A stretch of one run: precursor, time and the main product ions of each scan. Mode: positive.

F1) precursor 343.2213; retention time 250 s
MZ | Relative intensity
--- | ---
343.2228 | 91.60
327.6934 | 61.82
300.2155 | 100.00
293.1111 | 55.71
292.1079 | 61.82
239.2362 | 67.92
163.0800 | 57.28
139.1444 | 58.79
138.0562 | 90.82
112.0738 | 65.62

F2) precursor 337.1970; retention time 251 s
MZ | Relative intensity
--- | ---
337.1995 | 100.00
319.1569 | 58.79
311.1317 | 36.06
301.1704 | 28.32
266.7762 | 31.32
255.0980 | 35.21
232.0228 | 28.76
205.1779 | 32.18
171.1233 | 26.61
127.0792 | 27.91

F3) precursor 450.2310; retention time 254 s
MZ | Relative intensity
--- | ---
450.2330 | 17.00
448.2899 | 21.56
435.2178 | 7.65
434.2097 | 17.61
433.2051 | 100.00
389.1805 | 11.55
236.0770 | 7.31
217.1068 | 10.75
173.0781 | 16.81
155.0687 | 32.67

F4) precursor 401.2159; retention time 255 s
MZ | Relative intensity
--- | ---
401.2125 | 100.00
311.1871 | 36.30
286.2423 | 37.38
236.0839 | 64.75
213.1097 | 41.58
213.0826 | 44.73
192.1284 | 39.99
171.0969 | 39.99
153.0964 | 36.30
139.0691 | 36.84

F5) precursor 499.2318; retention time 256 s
MZ | Relative intensity
--- | ---
497.3173 | 11.65
497.2431 | 13.35
381.6845 | 10.51
368.2889 | 10.65
329.1375 | 10.51
289.1220 | 10.23
262.1103 | 18.32
261.1092 | 100.00
245.0721 | 12.36
184.8826 | 11.22

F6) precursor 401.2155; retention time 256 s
MZ | Relative intensity
--- | ---
401.2123 | 100.00
399.1983 | 26.98
383.2318 | 23.49
382.2789 | 25.71
283.6922 | 22.85
253.1488 | 27.93
229.0886 | 21.58
211.0911 | 23.17
125.0931 | 29.52
78.9577 | 21.58

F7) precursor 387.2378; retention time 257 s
MZ | Relative intensity
--- | ---
387.2390 | 100.00
385.2480 | 32.06
371.1993 | 40.84
277.2180 | 38.16
260.1234 | 32.45
231.0974 | 27.86
227.1278 | 41.21
189.1093 | 75.59
99.0465 | 27.49
97.1054 | 42.75

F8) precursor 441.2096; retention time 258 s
MZ | Relative intensity
--- | ---
441.2155 | 100.00
422.2614 | 27.25
389.2961 | 28.37
370.1003 | 25.37
301.1052 | 32.84
273.1586 | 26.49
205.1155 | 26.49
179.1078 | 24.62
143.1143 | 26.86
87.0491 | 29.10

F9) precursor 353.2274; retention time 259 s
MZ | Relative intensity
--- | ---
353.2317 | 100.00
351.2121 | 32.20
335.2103 | 12.45
326.1516 | 13.05
209.1062 | 13.24
205.1353 | 13.24
187.0853 | 14.43
174.1059 | 13.05
155.1204 | 13.44
145.0517 | 14.03

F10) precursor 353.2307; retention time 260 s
MZ | Relative intensity
--- | ---
353.2308 | 100.00
334.1916 | 19.89
331.2328 | 20.45
307.1087 | 19.04
301.0702 | 18.21
262.1274 | 17.65
149.1016 | 18.21
144.0788 | 19.32
142.1027 | 17.65
93.0735 | 20.17

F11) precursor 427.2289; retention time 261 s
MZ | Relative intensity
--- | ---
427.2289 | 100.00
425.2331 | 44.17
407.6832 | 14.50
392.1916 | 15.37
391.2464 | 20.13
355.2528 | 17.10
195.1689 | 14.28
145.1018 | 22.95
114.0997 | 16.46
80.0549 | 15.59

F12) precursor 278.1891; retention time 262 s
MZ | Relative intensity
--- | ---
263.1616 | 86.39
254.0544 | 76.15
252.9182 | 80.71
234.1289 | 68.17
218.1091 | 100.00
199.1379 | 67.04
179.0878 | 67.04
135.0803 | 71.60
117.0811 | 69.34
95.0903 | 67.04

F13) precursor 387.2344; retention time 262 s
MZ | Relative intensity
--- | ---
385.2597 | 73.98
385.1422 | 71.03
337.6529 | 76.02
282.2523 | 100.00
215.1424 | 66.00
206.1556 | 69.02
181.1046 | 66.00
144.0931 | 70.01
139.1303 | 68.00
95.0884 | 70.01

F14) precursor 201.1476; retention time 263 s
MZ | Relative intensity
--- | ---
201.1501 | 100.00
192.0764 | 36.99
178.0067 | 47.97
162.0212 | 36.99
161.0662 | 43.92
155.9781 | 39.89
153.0598 | 38.72
150.0717 | 40.45
147.1202 | 36.43
123.0400 | 34.69

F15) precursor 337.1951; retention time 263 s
MZ | Relative intensity
--- | ---
337.1959 | 100.00
335.2281 | 18.79
266.1173 | 22.42
251.1256 | 21.81
250.0777 | 21.52
247.1377 | 21.52
235.0880 | 18.18
215.0520 | 22.42
151.1231 | 19.09
135.0803 | 18.18

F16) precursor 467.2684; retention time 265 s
MZ | Relative intensity
--- | ---
467.2745 | 100.00
465.2620 | 50.88
449.2676 | 51.37
239.1265 | 47.75
233.0766 | 32.89
211.1298 | 40.09
173.1368 | 35.13
136.1105 | 33.33
121.0366 | 45.95
107.0809 | 50.00

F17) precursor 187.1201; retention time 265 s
MZ | Relative intensity
--- | ---
187.1203 | 100.00
170.1290 | 14.54
169.1236 | 26.90
163.1125 | 25.59
156.0703 | 15.19
134.1050 | 15.83
133.0918 | 12.15
125.0995 | 12.15
95.0770 | 15.41
83.0462 | 15.61

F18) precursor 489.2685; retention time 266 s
MZ | Relative intensity
--- | ---
487.3322 | 70.80
483.2464 | 47.83
471.2584 | 58.98
469.1743 | 56.54
469.1398 | 58.40
261.0437 | 100.00
245.1373 | 98.78
239.1259 | 62.11
171.1027 | 59.62
133.0839 | 73.93

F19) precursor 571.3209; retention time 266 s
MZ | Relative intensity
--- | ---
569.2747 | 57.91
566.9033 | 58.54
525.3517 | 84.86
471.1972 | 100.00
309.1635 | 51.32
291.1178 | 61.87
273.1069 | 85.55
271.1287 | 74.37
203.1053 | 50.63
169.0986 | 50.63

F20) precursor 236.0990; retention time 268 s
MZ | Relative intensity
--- | ---
236.0989 | 71.97
227.1225 | 71.97
217.1445 | 98.78
209.0486 | 97.56
194.1068 | 75.59
189.1072 | 76.81
182.0799 | 78.03
171.0921 | 79.25
159.0293 | 100.00
125.0923 | 71.97

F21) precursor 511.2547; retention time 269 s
MZ | Relative intensity
--- | ---
508.2779 | 94.52
380.2182 | 100.00
305.2097 | 79.31
294.1328 | 76.05
285.1240 | 80.40
276.1594 | 76.05
251.1572 | 83.63
239.1347 | 77.14
195.0662 | 76.05
140.0848 | 85.81

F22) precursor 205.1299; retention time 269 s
MZ | Relative intensity
--- | ---
190.0075 | 76.48
182.9768 | 79.42
178.1155 | 91.18
165.1387 | 82.36
143.0855 | 88.24
141.0856 | 100.00
131.0788 | 72.05
109.0647 | 94.12
105.0683 | 92.68
83.0437 | 86.80

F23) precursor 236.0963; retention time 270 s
MZ | Relative intensity
--- | ---
236.0989 | 100.00
227.0532 | 33.20
189.1125 | 27.54
174.0638 | 27.12
160.0529 | 32.79
159.1120 | 27.12
137.0979 | 27.54
126.1018 | 34.81
98.1029 | 29.15
90.9494 | 26.71

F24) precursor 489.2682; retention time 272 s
MZ | Relative intensity
--- | ---
489.2643 | 87.79
487.2730 | 76.22
471.2641 | 96.34
301.1607 | 58.54
284.1547 | 50.59
283.1581 | 100.00
245.1354 | 75.00
227.1255 | 75.00
189.1069 | 55.47
133.0889 | 80.47

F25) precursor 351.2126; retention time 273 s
MZ | Relative intensity
--- | ---
351.2097 | 100.00
349.2004 | 29.30
318.1021 | 36.28
292.1721 | 33.96
289.0341 | 35.82
259.0952 | 29.30
194.1355 | 39.99
175.1091 | 36.74
159.0892 | 29.76
93.0639 | 29.30

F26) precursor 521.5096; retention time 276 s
MZ | Relative intensity
--- | ---
519.3076 | 100.00
507.4841 | 60.95
362.1352 | 49.32
295.1635 | 47.92
276.1464 | 51.36
271.1317 | 52.73
239.0334 | 60.95
175.1698 | 52.73
129.1018 | 49.32
89.0579 | 50.00

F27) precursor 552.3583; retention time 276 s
MZ | Relative intensity
--- | ---
244.8556 | 46.95
243.1323 | 47.50
177.1118 | 57.56
177.1089 | 100.00
177.0481 | 67.08
133.0838 | 95.00
124.0782 | 45.81
102.0678 | 60.91
89.0582 | 59.22
80.0585 | 47.50

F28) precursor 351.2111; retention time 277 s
MZ | Relative intensity
--- | ---
349.1949 | 100.00
349.1892 | 75.83
298.2621 | 74.70
293.1687 | 68.94
289.1762 | 81.59
258.2188 | 68.94
171.1102 | 66.67
137.1001 | 93.11
85.0703 | 78.18
77.0476 | 67.80

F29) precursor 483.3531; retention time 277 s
MZ | Relative intensity
--- | ---
481.2801 | 100.00
481.2385 | 67.00
385.1334 | 67.89
382.1509 | 69.72
365.1790 | 67.00
284.1513 | 69.72
242.0948 | 66.06
220.0982 | 69.72
181.0324 | 61.50
135.1173 | 61.50

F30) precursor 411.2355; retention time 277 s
MZ | Relative intensity
--- | ---
411.2303 | 100.00
395.2365 | 36.50
393.2709 | 40.75
286.2461 | 36.50
245.1479 | 34.91
240.1563 | 35.45
234.1562 | 37.57
197.0981 | 42.33
143.1045 | 35.45
133.0777 | 36.50

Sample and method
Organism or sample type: Homo sapiens
MS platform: maXis
Sample: method: C18 reverse phase, ESI positive, maXis Impact HD; clinical group: healthy; extract: ethanol-water (1:1); material: skin swab, thumb
Study: Forensic study, swabs of hands and objects, 80 volunteers.
Tags: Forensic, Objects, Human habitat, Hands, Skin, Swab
